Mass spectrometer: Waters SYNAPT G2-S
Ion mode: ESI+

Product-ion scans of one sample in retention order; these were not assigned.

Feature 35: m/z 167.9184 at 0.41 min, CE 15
89.941 63.9 / 94.960 48.4 / 97.971 100.0 / 108.042 83.0 / 126.049 70.9

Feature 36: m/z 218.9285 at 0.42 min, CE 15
84.958 65.3 / 116.999 53.7 / 132.907 100.0 / 133.910 90.2 / 135.039 56.0 / 143.075 72.3 / 151.922 77.0 / 172.911 70.0 / 181.930 72.3 / 194.910 93.3

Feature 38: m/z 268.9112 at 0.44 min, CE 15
139.913 100.0 / 145.909 37.4 / 154.956 59.1 / 175.985 36.5 / 184.831 40.9 / 198.928 39.1 / 210.879 55.5 / 210.887 44.7 / 217.751 39.1 / 220.107 93.1

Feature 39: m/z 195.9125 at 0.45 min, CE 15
115.942 65.5 / 120.953 28.9 / 132.905 74.6 / 136.933 36.1 / 139.955 41.8 / 152.061 100.0 / 156.891 29.1 / 156.961 29.1 / 163.876 47.3 / 180.975 61.8

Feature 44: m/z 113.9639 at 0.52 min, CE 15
58.001 56.4 / 60.989 66.7 / 70.978 64.1 / 72.937 82.0 / 100.024 66.7 / 109.076 100.0 / 111.982 71.8

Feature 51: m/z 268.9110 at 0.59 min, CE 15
150.915 45.3 / 154.969 21.2 / 172.905 23.4 / 174.909 28.5 / 192.872 64.9 / 201.917 37.2 / 203.025 48.9 / 210.881 100.0 / 227.882 23.4 / 231.915 39.4

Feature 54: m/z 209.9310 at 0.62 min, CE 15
82.984 25.1 / 132.905 84.0 / 133.079 19.6 / 149.907 100.0 / 150.912 29.6 / 150.917 43.6 / 167.914 30.2 / 192.102 30.7 / 193.936 22.1 / 204.837 20.9

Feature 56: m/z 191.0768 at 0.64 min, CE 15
52.897 88.0 / 84.079 42.0 / 101.869 86.0 / 109.052 60.0 / 118.105 82.0 / 123.908 41.4 / 126.039 68.0 / 128.017 44.0 / 135.045 100.0 / 152.811 62.0

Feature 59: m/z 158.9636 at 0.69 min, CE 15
143.076 100.0

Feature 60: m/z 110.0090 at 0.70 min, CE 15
83.063 100.0

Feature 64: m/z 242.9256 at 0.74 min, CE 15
184.891 25.0 / 186.220 39.1 / 186.912 100.0 / 186.917 45.5

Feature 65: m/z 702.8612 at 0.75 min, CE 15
169.985 100.0 / 191.037 64.5 / 191.043 84.6 / 203.055 49.4 / 254.985 59.3 / 334.350 53.9 / 372.010 54.9 / 470.690 58.3 / 641.829 49.4 / 700.476 49.4

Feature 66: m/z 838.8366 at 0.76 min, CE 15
191.040 39.2 / 191.048 49.5 / 203.051 100.0 / 280.096 32.2 / 376.937 33.6 / 448.674 32.9 / 493.805 29.4 / 565.781 34.3 / 647.788 37.7 / 761.998 30.8

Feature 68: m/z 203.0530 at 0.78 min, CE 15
58.061 21.0 / 66.063 19.4 / 83.923 21.0 / 91.970 17.1 / 101.017 100.0 / 125.946 16.1 / 142.988 22.4 / 144.040 22.9 / 144.163 19.0 / 184.002 22.9

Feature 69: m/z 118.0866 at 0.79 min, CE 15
58.068 16.1 / 107.613 25.1 / 112.388 15.5 / 118.084 100.0 / 118.088 39.3

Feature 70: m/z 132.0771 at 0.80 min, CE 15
90.056 100.0

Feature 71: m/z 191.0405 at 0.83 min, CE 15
83.030 48.5 / 113.963 48.5 / 117.073 45.5 / 134.893 100.0 / 134.941 45.5 / 135.042 97.0 / 138.819 72.0 / 179.086 54.5

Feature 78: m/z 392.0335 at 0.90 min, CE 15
114.949 68.1 / 124.940 100.0 / 181.988 70.8 / 201.958 68.1 / 205.987 72.2 / 206.085 84.7 / 217.071 72.2 / 226.052 64.3 / 319.141 63.9 / 339.383 73.6

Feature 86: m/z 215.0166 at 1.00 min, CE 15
70.943 34.8 / 86.042 56.2 / 86.981 29.2 / 112.961 56.2 / 159.104 58.4 / 175.186 44.9 / 183.208 44.9 / 187.091 100.0 / 189.809 39.3 / 208.946 31.5

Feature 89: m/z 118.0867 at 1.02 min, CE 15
118.089 100.0

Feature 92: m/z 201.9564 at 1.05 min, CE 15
85.030 41.5 / 101.892 68.3 / 114.999 72.0 / 120.955 100.0 / 135.831 54.9 / 136.933 48.8 / 165.906 46.3 / 168.925 51.2 / 186.879 41.5 / 192.090 37.8

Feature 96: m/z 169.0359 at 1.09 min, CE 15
89.941 77.9 / 90.993 72.0 / 141.037 100.0 / 141.043 62.1 / 152.007 74.0 / 169.032 92.5

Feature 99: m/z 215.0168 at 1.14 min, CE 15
78.878 72.1 / 112.995 37.7 / 118.922 73.8 / 128.963 36.1 / 131.904 37.7 / 132.012 52.4 / 136.180 42.6 / 136.934 100.0 / 149.910 57.4 / 170.920 42.6

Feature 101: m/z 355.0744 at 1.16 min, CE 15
159.149 84.8 / 174.900 84.8 / 179.995 82.6 / 189.864 78.3 / 202.906 69.6 / 219.968 80.4 / 232.836 73.9 / 244.031 82.6 / 245.807 84.8 / 330.238 100.0

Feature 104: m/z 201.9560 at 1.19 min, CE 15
57.038 93.9 / 84.081 51.0 / 85.048 81.6 / 116.976 100.0 / 120.956 57.1 / 144.871 61.2 / 146.921 59.2 / 152.903 55.1 / 159.178 81.6 / 162.057 67.3

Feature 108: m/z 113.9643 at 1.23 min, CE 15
100.179 100.0

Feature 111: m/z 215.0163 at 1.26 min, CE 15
66.985 46.2 / 109.945 42.8 / 113.967 63.2 / 118.920 78.6 / 128.066 100.0 / 132.905 55.5 / 147.968 33.9 / 163.981 35.4 / 167.921 41.6 / 173.983 37.0

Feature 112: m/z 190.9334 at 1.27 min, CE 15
107.055 33.8 / 122.045 38.8 / 128.899 78.7 / 128.904 45.4 / 132.907 91.2 / 133.903 43.9 / 134.890 100.0 / 134.894 46.6 / 135.045 43.9 / 136.010 50.7

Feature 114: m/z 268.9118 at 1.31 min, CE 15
79.052 59.2 / 110.977 46.0 / 113.961 52.6 / 132.907 100.0 / 135.948 40.6 / 150.916 96.0 / 173.134 63.1 / 195.908 46.0 / 197.054 54.0 / 200.925 40.7

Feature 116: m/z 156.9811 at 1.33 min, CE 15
52.906 26.4 / 71.979 53.2 / 78.911 29.0 / 96.857 62.9 / 103.054 38.7 / 116.075 29.0 / 117.932 100.0 / 131.033 38.7 / 132.949 41.9 / 154.822 30.6

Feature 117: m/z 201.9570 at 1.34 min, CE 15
57.953 59.0 / 113.977 51.3 / 114.949 38.5 / 125.941 74.4 / 139.946 46.1 / 158.098 64.1 / 160.956 59.0 / 167.849 35.9 / 195.916 100.0

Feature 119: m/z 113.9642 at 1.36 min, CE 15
57.755 95.7 / 75.690 100.0

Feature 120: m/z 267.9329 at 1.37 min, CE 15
119.033 57.0 / 132.905 37.6 / 141.179 34.0 / 150.916 100.0 / 177.942 30.0 / 180.066 32.0 / 184.902 34.0 / 192.870 46.0 / 229.130 33.0 / 232.869 44.0

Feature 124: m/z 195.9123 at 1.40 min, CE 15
68.969 45.3 / 72.939 49.0 / 111.001 39.6 / 112.924 41.5 / 136.933 100.0 / 138.917 56.6 / 138.961 67.9 / 152.060 94.3 / 157.976 50.9 / 162.020 52.8

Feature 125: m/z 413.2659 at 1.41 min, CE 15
84.964 68.2 / 103.014 77.3 / 136.930 81.8 / 176.916 100.0 / 231.136 84.1 / 284.825 68.2 / 333.728 75.0 / 348.662 95.5 / 389.787 86.4 / 413.263 95.1

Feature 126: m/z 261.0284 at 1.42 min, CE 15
113.975 100.0 / 114.949 65.6 / 117.002 50.2 / 129.968 54.4 / 129.983 75.4 / 132.907 61.2 / 133.912 68.8 / 141.140 50.2 / 181.929 97.7 / 252.225 48.9

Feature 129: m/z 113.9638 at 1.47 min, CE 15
100.786 100.0

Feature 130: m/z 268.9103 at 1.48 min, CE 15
85.047 31.1 / 119.034 39.8 / 132.903 100.0 / 136.060 58.3 / 137.062 31.1 / 149.910 34.0 / 183.934 35.0 / 212.871 35.9 / 228.890 34.0 / 246.908 32.0

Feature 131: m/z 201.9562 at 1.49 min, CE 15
74.934 50.0 / 113.965 40.0 / 123.078 50.0 / 140.001 46.0 / 140.930 58.0 / 144.866 69.7 / 146.893 100.0 / 164.903 54.0 / 182.971 58.0 / 189.114 92.0

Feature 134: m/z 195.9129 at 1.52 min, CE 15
57.981 57.6 / 66.080 88.1 / 81.950 57.6 / 85.984 71.2 / 113.965 100.0 / 120.956 62.6 / 135.085 54.2 / 139.957 40.7 / 157.052 54.1 / 162.859 67.8

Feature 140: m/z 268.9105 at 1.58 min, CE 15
94.038 6.3 / 122.021 8.9 / 122.062 9.8 / 136.062 100.0 / 149.912 8.8 / 167.871 7.5 / 173.878 6.9 / 192.872 6.5 / 194.046 5.5 / 210.878 17.6

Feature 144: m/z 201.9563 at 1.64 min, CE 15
84.963 32.8 / 97.961 32.8 / 116.062 34.3 / 118.919 45.4 / 130.065 100.0 / 131.051 36.1 / 155.837 39.4 / 156.833 41.0 / 167.915 37.7 / 185.134 50.8

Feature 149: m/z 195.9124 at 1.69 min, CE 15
94.856 27.3 / 111.891 29.1 / 116.929 32.7 / 118.922 25.5 / 123.885 49.1 / 132.906 36.4 / 136.047 38.2 / 136.932 63.6 / 138.017 100.0 / 168.925 65.5

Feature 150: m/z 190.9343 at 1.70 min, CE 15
118.946 48.1 / 130.909 53.7 / 132.904 56.1 / 134.896 66.4 / 143.076 42.6 / 152.906 31.5 / 153.911 31.5 / 156.064 46.3 / 162.053 100.0 / 177.898 33.2

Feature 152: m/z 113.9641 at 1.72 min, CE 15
50.943 59.6 / 59.976 36.2 / 66.958 100.0 / 71.023 70.2 / 71.933 51.1 / 73.916 29.8 / 106.020 29.8

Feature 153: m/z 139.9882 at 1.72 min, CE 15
57.068 100.0 / 61.485 62.9 / 65.326 54.9 / 98.964 66.7 / 100.959 92.6 / 117.309 73.0

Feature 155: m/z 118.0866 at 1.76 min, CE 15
114.219 54.2 / 118.084 18.7 / 118.088 100.0

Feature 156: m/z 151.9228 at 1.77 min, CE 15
68.059 67.8 / 89.020 53.8 / 95.069 53.8 / 96.052 49.1 / 109.076 48.8 / 113.913 32.7 / 113.964 91.2 / 114.086 100.0

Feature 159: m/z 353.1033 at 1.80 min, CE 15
131.072 45.9 / 132.902 31.5 / 151.896 33.6 / 173.891 32.6 / 177.073 100.0 / 178.077 83.7 / 190.840 33.6 / 226.226 32.6 / 306.235 46.9 / 353.108 74.6

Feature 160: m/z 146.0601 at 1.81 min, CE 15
71.930 27.9 / 91.056 77.6 / 105.051 23.0 / 113.962 27.9 / 117.060 100.0 / 127.057 70.6 / 146.063 80.9

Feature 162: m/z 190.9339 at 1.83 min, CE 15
72.963 49.1 / 79.054 33.5 / 104.957 44.1 / 107.051 32.2 / 130.904 25.4 / 132.903 100.0 / 135.045 57.6 / 138.943 100.0 / 150.920 39.0 / 150.971 30.5

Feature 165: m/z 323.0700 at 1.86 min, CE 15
84.045 77.1 / 116.017 52.9 / 151.921 57.1 / 155.996 55.7 / 180.918 68.6 / 202.835 50.0 / 210.869 50.0 / 215.829 100.0 / 255.957 84.3 / 302.714 58.6

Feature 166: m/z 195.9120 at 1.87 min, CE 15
92.051 49.2 / 95.013 44.1 / 109.962 100.0 / 120.951 94.1 / 128.903 88.2 / 136.930 70.6 / 146.963 44.1 / 155.020 82.4 / 165.204 44.1 / 183.106 64.7

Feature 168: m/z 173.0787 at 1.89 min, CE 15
55.934 64.3 / 71.930 53.6 / 72.936 74.7 / 101.942 100.0 / 112.956 53.6 / 114.041 82.1 / 132.047 67.6 / 138.949 78.6 / 144.083 67.9

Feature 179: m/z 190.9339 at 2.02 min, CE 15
107.052 31.9 / 108.054 100.0 / 131.003 29.2 / 132.905 59.7 / 135.045 51.4 / 143.072 50.0 / 146.057 54.2 / 149.058 36.1 / 166.019 43.1 / 169.926 36.1

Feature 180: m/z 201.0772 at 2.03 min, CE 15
96.931 63.4 / 111.060 65.2 / 112.071 70.8 / 118.066 63.4 / 130.068 65.9 / 142.068 61.0 / 143.072 68.3 / 144.044 100.0 / 146.059 56.1 / 147.044 70.8

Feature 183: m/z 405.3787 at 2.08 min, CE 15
110.072 92.2 / 122.069 97.4 / 136.076 67.3 / 146.064 100.0 / 184.073 58.4 / 213.104 84.4 / 214.020 71.4 / 259.108 53.2 / 260.046 54.5 / 335.980 50.6

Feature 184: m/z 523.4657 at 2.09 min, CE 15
110.073 100.0 / 120.080 66.7 / 129.105 84.9 / 165.938 60.8 / 188.067 63.7 / 195.090 68.2 / 331.224 59.3 / 456.162 71.1 / 482.489 96.3 / 509.228 88.9

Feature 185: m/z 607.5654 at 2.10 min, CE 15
127.050 67.0 / 129.104 54.9 / 174.931 100.0 / 198.128 59.4 / 356.976 69.8 / 445.244 68.9 / 522.908 63.2 / 535.253 64.8 / 552.223 74.5 / 563.734 73.6

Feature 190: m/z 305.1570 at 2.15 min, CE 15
108.033 2.6 / 148.900 2.0 / 202.045 2.2 / 205.032 2.6 / 207.879 2.8 / 209.872 10.6 / 248.899 1.8 / 265.977 1.8 / 297.709 2.0 / 305.158 100.0

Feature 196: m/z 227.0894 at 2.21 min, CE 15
120.973 52.1 / 149.905 100.0 / 149.909 60.6 / 150.910 34.4 / 167.871 40.0 / 167.917 69.6 / 169.043 33.1 / 184.076 52.2 / 185.877 34.8 / 203.058 34.8

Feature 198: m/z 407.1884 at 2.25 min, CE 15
84.046 1.6 / 106.105 0.8 / 153.023 0.8 / 154.068 1.3 / 245.097 1.0 / 264.294 0.8 / 287.751 1.0 / 289.187 0.9 / 347.430 0.9 / 407.189 100.0

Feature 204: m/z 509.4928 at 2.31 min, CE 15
84.079 68.7 / 88.040 75.6 / 159.094 100.0 / 212.104 84.9 / 222.123 70.9 / 361.144 69.8 / 455.879 83.7 / 479.350 77.9 / 496.979 75.6 / 501.736 84.9

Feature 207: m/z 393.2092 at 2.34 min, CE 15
393.209 100.0

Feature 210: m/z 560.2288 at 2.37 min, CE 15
84.079 56.5 / 261.051 100.0 / 319.221 63.5 / 326.203 49.4 / 327.134 57.7 / 402.175 55.3 / 402.833 60.0 / 407.140 49.4 / 500.704 97.7 / 524.930 77.6

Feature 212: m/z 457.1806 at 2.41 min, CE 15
271.116 0.5 / 421.203 10.2 / 422.207 2.9 / 457.180 100.0

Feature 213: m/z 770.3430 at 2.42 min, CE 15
118.086 58.2 / 120.080 43.5 / 129.103 62.9 / 238.083 46.4 / 256.093 60.8 / 289.143 45.8 / 487.208 42.5 / 505.226 47.1 / 609.070 53.6 / 770.335 100.0

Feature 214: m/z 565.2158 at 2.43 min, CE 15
114.090 100.0 / 129.102 67.1 / 265.065 80.3 / 353.853 85.5 / 391.002 67.1 / 411.069 68.4 / 482.511 79.0 / 494.862 89.5 / 536.363 63.1 / 552.206 89.5

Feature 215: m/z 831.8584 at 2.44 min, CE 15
650.793 19.6 / 672.744 22.9 / 674.292 26.6 / 766.331 24.9 / 791.267 19.3 / 793.258 21.8 / 793.274 43.4 / 794.266 43.5 / 831.849 100.0 / 831.865 86.2

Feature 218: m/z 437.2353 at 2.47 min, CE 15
437.235 100.0

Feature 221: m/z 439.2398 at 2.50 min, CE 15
96.976 4.8 / 209.053 6.0 / 213.116 6.9 / 241.902 5.6 / 257.117 4.7 / 263.159 6.0 / 292.833 5.1 / 360.780 6.7 / 439.238 100.0 / 439.246 64.4

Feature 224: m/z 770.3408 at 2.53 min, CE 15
180.111 88.6 / 332.880 59.0 / 547.966 53.0 / 589.247 58.2 / 618.307 89.0 / 650.498 56.4 / 703.958 66.8 / 718.320 91.5 / 759.724 70.3 / 770.333 100.0

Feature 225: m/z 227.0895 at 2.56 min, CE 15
84.961 54.3 / 130.896 94.2 / 132.903 100.0 / 133.907 97.1 / 134.895 88.6 / 149.907 74.3 / 150.915 88.6 / 151.076 67.8 / 186.058 77.1 / 225.044 77.1

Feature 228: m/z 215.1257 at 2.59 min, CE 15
96.960 38.6 / 103.054 84.1 / 120.081 84.1 / 132.904 100.0 / 133.000 45.5 / 134.946 43.2 / 136.931 88.6 / 142.872 47.7 / 175.994 59.1 / 176.047 79.5

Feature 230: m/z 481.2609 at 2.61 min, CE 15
481.261 100.0

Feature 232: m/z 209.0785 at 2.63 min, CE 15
90.956 75.6 / 112.056 42.3 / 120.955 89.7 / 132.904 100.0 / 149.909 89.7 / 150.904 71.2 / 151.902 57.7 / 154.916 41.0 / 168.926 76.9 / 193.897 56.4

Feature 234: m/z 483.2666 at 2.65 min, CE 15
86.097 15.8 / 132.103 16.3 / 177.034 22.2 / 292.272 23.7 / 298.796 18.8 / 358.776 16.9 / 373.236 16.8 / 404.780 16.8 / 461.260 19.7 / 483.265 100.0

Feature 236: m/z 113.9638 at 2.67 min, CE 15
62.087 78.6 / 64.083 89.3 / 71.954 60.7 / 84.045 56.9 / 84.069 100.0 / 98.855 57.1 / 98.990 50.0

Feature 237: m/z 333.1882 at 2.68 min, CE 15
128.953 11.8 / 161.979 20.3 / 219.846 13.6 / 232.820 16.4 / 232.829 17.9 / 249.217 11.5 / 269.210 16.7 / 273.101 12.7 / 333.184 100.0 / 333.192 88.3

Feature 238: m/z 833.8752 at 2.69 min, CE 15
129.102 42.3 / 291.877 51.6 / 377.414 35.4 / 478.689 50.0 / 510.170 39.2 / 691.287 70.8 / 793.783 100.0 / 794.266 35.4 / 810.677 43.8 / 831.426 46.1

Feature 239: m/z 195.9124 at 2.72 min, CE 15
74.940 22.7 / 87.946 28.8 / 110.978 30.3 / 113.964 100.0 / 117.935 50.0 / 135.078 56.1 / 138.961 62.1 / 142.905 39.4 / 144.945 83.3 / 184.108 54.5

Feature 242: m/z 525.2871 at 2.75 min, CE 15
525.287 100.0

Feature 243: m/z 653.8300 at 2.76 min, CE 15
66.091 100.0 / 344.404 53.0 / 408.891 57.4 / 414.841 63.2 / 459.253 61.8 / 512.000 69.1 / 563.238 54.4 / 584.778 60.3 / 612.247 55.9 / 620.278 70.6

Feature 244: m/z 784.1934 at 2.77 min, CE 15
86.096 31.3 / 223.763 80.3 / 401.732 30.9 / 459.258 34.8 / 511.780 41.0 / 533.754 26.4 / 657.360 55.1 / 691.241 27.0 / 780.408 34.3 / 784.190 100.0

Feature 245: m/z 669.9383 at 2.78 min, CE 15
269.987 31.3 / 310.177 40.0 / 547.775 60.0 / 548.271 42.4 / 548.284 58.9 / 596.628 35.6 / 622.147 43.5 / 635.607 47.8 / 636.886 39.1 / 664.656 100.0

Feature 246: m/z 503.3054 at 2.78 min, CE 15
96.046 67.7 / 110.071 75.8 / 179.013 100.0 / 281.052 64.5 / 301.032 64.5 / 306.316 77.4 / 318.916 80.7 / 329.312 88.7 / 369.072 62.9 / 446.690 72.6

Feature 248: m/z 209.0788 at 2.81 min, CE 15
55.963 33.5 / 67.042 20.6 / 73.939 21.2 / 104.025 22.3 / 132.904 53.5 / 137.071 31.7 / 138.968 31.7 / 149.908 100.0 / 150.914 51.8 / 173.036 24.7

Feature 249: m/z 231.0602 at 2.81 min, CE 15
68.939 19.5 / 106.068 22.0 / 127.986 20.1 / 132.904 100.0 / 148.920 44.3 / 149.902 30.2 / 149.991 21.5 / 172.861 18.8 / 213.051 20.8 / 226.792 17.5

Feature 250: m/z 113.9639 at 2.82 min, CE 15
78.326 100.0 / 90.954 61.5 / 96.552 73.1

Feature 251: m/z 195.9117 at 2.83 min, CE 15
75.079 33.3 / 115.965 60.0 / 136.932 95.6 / 163.076 100.0 / 166.990 37.0 / 179.016 33.3

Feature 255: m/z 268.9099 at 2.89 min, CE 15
110.905 55.8 / 121.983 67.4 / 133.914 57.5 / 134.902 55.8 / 144.868 67.4 / 155.859 93.0 / 179.086 79.1 / 216.938 100.0 / 219.858 62.8 / 235.830 60.4

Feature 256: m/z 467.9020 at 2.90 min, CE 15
193.109 26.9 / 208.075 26.1 / 214.102 100.0 / 272.880 26.9 / 294.990 33.1 / 334.361 29.2 / 347.769 30.8 / 355.181 33.8 / 391.241 53.1 / 405.229 36.9

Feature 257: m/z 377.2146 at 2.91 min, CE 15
117.056 4.2 / 146.062 3.7 / 148.908 3.5 / 223.035 3.1 / 246.101 3.7 / 258.803 3.0 / 273.072 3.0 / 284.095 3.6 / 292.782 4.7 / 377.215 100.0

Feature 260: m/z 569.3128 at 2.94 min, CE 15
569.277 0.5 / 569.313 100.0

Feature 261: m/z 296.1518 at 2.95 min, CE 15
91.054 100.0 / 132.904 84.3 / 138.920 50.8 / 144.866 48.9 / 155.006 60.0 / 169.062 77.8 / 174.902 95.6 / 193.876 64.5 / 212.057 48.9 / 247.891 82.2

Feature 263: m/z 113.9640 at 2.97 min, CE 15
53.483 100.0 / 53.628 64.1

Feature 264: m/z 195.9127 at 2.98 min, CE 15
56.940 28.0 / 72.937 44.0 / 123.958 100.0 / 132.946 36.0 / 138.892 64.0 / 138.958 80.0 / 142.030 30.0 / 145.965 68.0 / 169.941 58.0

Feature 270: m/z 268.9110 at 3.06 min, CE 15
89.036 50.9 / 102.969 70.2 / 132.903 70.2 / 154.023 47.4 / 162.920 100.0 / 182.977 57.9 / 211.879 47.4 / 230.142 54.4 / 240.156 56.2 / 246.901 54.4

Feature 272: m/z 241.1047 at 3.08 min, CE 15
103.924 78.2 / 139.034 61.8 / 156.925 70.9 / 167.086 65.5 / 170.052 81.8 / 171.050 65.5 / 172.864 92.7 / 182.178 100.0 / 192.102 65.5 / 225.175 78.2

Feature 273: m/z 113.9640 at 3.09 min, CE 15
60.571 100.0 / 72.951 46.0 / 73.402 48.7 / 76.523 75.8
